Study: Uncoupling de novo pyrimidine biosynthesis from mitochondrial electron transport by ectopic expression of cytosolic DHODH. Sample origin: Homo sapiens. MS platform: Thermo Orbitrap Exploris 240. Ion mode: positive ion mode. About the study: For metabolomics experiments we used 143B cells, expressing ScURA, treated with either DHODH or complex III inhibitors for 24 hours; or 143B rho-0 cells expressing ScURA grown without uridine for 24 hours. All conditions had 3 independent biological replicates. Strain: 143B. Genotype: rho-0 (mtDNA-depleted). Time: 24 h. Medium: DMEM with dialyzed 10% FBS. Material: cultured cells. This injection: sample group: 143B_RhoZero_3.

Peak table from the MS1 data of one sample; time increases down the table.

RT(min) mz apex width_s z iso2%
7.09 120.072 1.0e5 6 - -
7.09 241.216 7.8e4 15 - -
7.09 120.084 7.0e4 7 - -
7.10 171.149 7.5e5 463 1 -
7.10 663.235 1.9e5 11 - -
7.10 208.061 1.8e5 7 - -
7.10 574.129 1.3e5 9 - -
7.10 479.091 1.2e5 10 - -
7.10 216.067 1.1e5 12 - -
7.10 535.108 1.0e5 7 - -
7.10 250.086 8.4e4 8 - -
7.10 119.070 5.7e4 61 - -
7.12 513.126 4.9e5 13 1 -
7.12 146.165 4.4e5 20 - -
7.12 258.129 3.4e5 9 - -
7.12 208.170 3.3e5 456 - -
7.12 280.102 1.2e5 6 - -
7.12 178.107 1.0e5 23 - -
7.12 415.116 7.5e4 9 - -
7.12 430.230 6.7e4 6 - -
7.13 338.051 2.0e5 10 - -
7.13 231.098 1.4e5 16 - -
7.13 400.051 1.4e5 9 - -
7.13 225.196 1.3e5 20 - -
7.13 240.144 1.1e5 9 - -
7.13 332.186 1.0e5 22 - -
7.13 400.244 9.0e4 23 - -
7.13 433.088 8.3e4 8 - -
7.13 161.092 7.2e4 10 - -
7.15 595.153 3.0e5 9 - -
7.15 456.056 2.6e5 19 - -
7.15 179.091 1.5e5 44 - -
7.15 347.604 1.5e5 8 - -
7.15 437.623 1.3e5 6 - -
7.15 220.133 1.3e5 19 - -
7.15 107.070 7.6e4 18 - -
7.17 247.140 1.0e6 11 - -
7.17 221.019 3.3e5 19 - -
7.17 258.080 2.7e5 7 - -
7.17 554.172 1.9e5 10 - -
7.17 635.172 1.7e5 10 - -
7.18 748.283 4.1e5 13 1 -
7.18 566.174 3.4e5 12 - -
7.18 258.077 2.4e5 14 - -
7.18 298.064 1.6e5 13 - -
7.18 259.102 1.6e5 18 - -
7.18 468.623 8.6e4 6 - -
7.20 337.091 2.2e5 13 - -
7.20 219.134 2.1e5 10 - -
7.20 257.890 1.2e5 4 - -
7.20 473.169 8.8e4 10 - -
7.21 132.077 8.5e5 4 - -
7.21 451.187 2.0e5 16 - -
7.21 272.258 1.5e5 21 - -
7.21 126.022 1.4e5 10 - -
7.21 185.077 1.1e5 8 - -
7.23 284.107 7.8e5 14 - -
7.23 284.171 2.6e5 47 - -
7.23 643.241 2.2e5 7 - -
7.23 523.199 2.0e5 8 - -
7.23 662.738 2.0e5 7 - -
7.24 262.103 1.0e6 8 2 -
7.24 537.697 9.3e5 8 - -
7.24 553.169 6.8e5 11 - -
7.24 772.316 5.3e5 7 1 -
7.24 534.186 4.3e5 8 2 -
7.24 654.749 4.1e5 9 2 -
7.24 98.985 3.0e5 11 - -
7.24 694.726 2.7e5 7 - -
7.24 283.110 2.4e5 13 - -
7.24 98.984 2.3e5 12 - -
7.24 597.175 2.2e5 12 - -
7.24 593.191 2.0e5 7 - -
7.24 398.148 1.3e5 7 - -
7.24 128.804 1.3e5 6 - -
7.24 71.073 1.2e5 14 - -
7.24 166.063 1.2e5 13 - -
7.24 228.196 1.1e5 42 - -
7.26 665.746 1.1e6 9 2 -
7.26 125.000 1.0e6 14 - -
7.26 224.165 4.1e5 451 - -
7.26 261.605 3.5e5 9 - -
7.26 361.088 3.3e5 10 - -
7.26 259.104 3.1e5 9 - -
7.26 124.999 3.0e5 16 - -
7.26 794.800 2.6e5 6 - -
7.26 64.778 2.2e5 13 - -
7.26 257.895 1.9e5 11 - -
7.26 673.733 1.8e5 6 - -
7.26 60.081 1.7e5 15 - -
7.26 291.253 1.6e5 38 - -
7.26 144.982 1.5e5 10 - -
7.26 86.097 1.4e5 18 - -
7.26 662.210 1.1e5 9 - -
7.27 526.198 1.1e6 10 2 -
7.27 64.527 5.8e5 12 - -
7.27 514.187 4.0e5 14 - -
7.27 543.171 2.3e5 6 - -
7.27 297.070 2.1e5 7 - -
7.27 269.094 1.9e5 14 - -
